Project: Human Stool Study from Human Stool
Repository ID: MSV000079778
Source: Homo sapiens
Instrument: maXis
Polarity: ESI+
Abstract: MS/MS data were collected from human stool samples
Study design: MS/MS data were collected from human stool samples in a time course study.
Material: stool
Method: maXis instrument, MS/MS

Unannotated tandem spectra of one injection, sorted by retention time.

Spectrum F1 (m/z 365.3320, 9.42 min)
DOMINANT at m/z 143.0906 169.1062 170.1141 211.1552 252.1946 283.2511 365.3354.
INTERMEDIATE at m/z 145.1060 155.0902 171.1203 182.1107 183.1201 184.1284 196.1305 209.1370 210.1512 212.1596 237.1697 253.2014 284.2561 297.2649 309.2724.

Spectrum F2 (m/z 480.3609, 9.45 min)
DOMINANT at m/z 104.1110 125.0050 149.1012 165.0960 184.0797 240.1127 480.3610.
INTERMEDIATE at m/z 105.1116 109.1067 119.0873 145.1064 161.1419 166.0682 180.1077 181.0297 191.1887 205.1239 205.1430 231.1465 245.1651 251.0419 377.2069.

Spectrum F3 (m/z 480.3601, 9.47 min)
DOMINANT at m/z 104.1117 149.1015 165.0963 166.1003 181.0351 184.0780 185.1410 240.1095 480.3625.
INTERMEDIATE at m/z 109.1068 125.1329 137.1007 137.1377 158.1181 163.1506 182.0303 185.1021 187.1343 205.1286 241.1047 252.1233 301.2224.

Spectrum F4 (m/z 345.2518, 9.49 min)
DOMINANT at m/z 345.2499.
INTERMEDIATE at m/z 343.2380.
MINOR at m/z 94.9847 109.1126 123.0814 123.1189 128.0640 135.0468 138.0641 141.9851 149.0656 151.0843 155.1105 185.1273 231.0839 238.1137 241.1138 245.1648 254.0996 261.2244 269.2375 327.2234.

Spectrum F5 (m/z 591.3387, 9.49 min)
DOMINANT at m/z 180.1074 299.1490.
INTERMEDIATE at m/z 300.1519.
MINOR at m/z 168.1074 181.1100 271.1535 271.2326 293.2183 294.2207 301.1517.

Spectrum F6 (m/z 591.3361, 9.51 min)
DOMINANT at m/z 180.1069 299.1485.
INTERMEDIATE at m/z 300.1528.
MINOR at m/z 181.1117 271.1505 293.2018 301.1564 305.1960 345.1947.

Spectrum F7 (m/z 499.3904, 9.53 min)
DOMINANT at m/z 499.3893.
INTERMEDIATE at m/z 91.0566 105.0707 145.1029 165.0932 437.3090 496.3788 497.3793.
MINOR at m/z 72.9816 159.0914 161.0481 173.0874 179.1517 189.1625 202.1284 215.1185 218.0997 371.2688 469.3740 470.3783 484.3344 487.2655.

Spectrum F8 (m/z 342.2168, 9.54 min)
DOMINANT at m/z 135.0482 342.2155.
INTERMEDIATE at m/z 103.0576 112.0798 131.0532 138.0954 157.0679 161.0628 229.1262.
MINOR at m/z 105.0742 107.0880 136.0508 137.1342 145.0678 171.0865 171.1191 173.0656 199.1157 220.1776 227.1145 235.1759 314.2227.

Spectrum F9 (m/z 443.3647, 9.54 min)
DOMINANT at m/z 149.0994 159.1192 163.1543 165.0962 189.1700 299.1473 441.3131 441.3446 443.3644.
INTERMEDIATE at m/z 119.0860 121.1052 123.1244 161.1375 166.0930 168.1046 174.1384 175.1580 177.1646 187.1517 201.1674 203.1833 293.2041.

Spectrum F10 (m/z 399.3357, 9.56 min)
DOMINANT at m/z 137.0651 149.1011 163.1530 177.0971.
INTERMEDIATE at m/z 107.0903 117.0718 135.1181 145.1075 147.1199 148.1273 161.1364 163.0770 191.1068 201.1668 215.1887 225.1657 229.1990 272.1334 273.1415 280.2795 296.3060 328.1931.

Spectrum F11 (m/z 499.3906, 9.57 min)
DOMINANT at m/z 499.3879.
INTERMEDIATE at m/z 119.0851 133.1037 189.1669 201.1700 203.1852 207.1411 223.1797 277.1902 285.2299 323.2131 479.3697 481.4062 497.3716.
MINOR at m/z 175.1552 207.1726 262.2431 297.1933 343.2416 426.3457 470.3856 485.5331.

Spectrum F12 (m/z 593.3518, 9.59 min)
DOMINANT at m/z 180.1068 299.1484 301.1639.
INTERMEDIATE at m/z 181.1107 300.1501 302.1668.
MINOR at m/z 126.0945 273.1637 303.1688 305.1940.
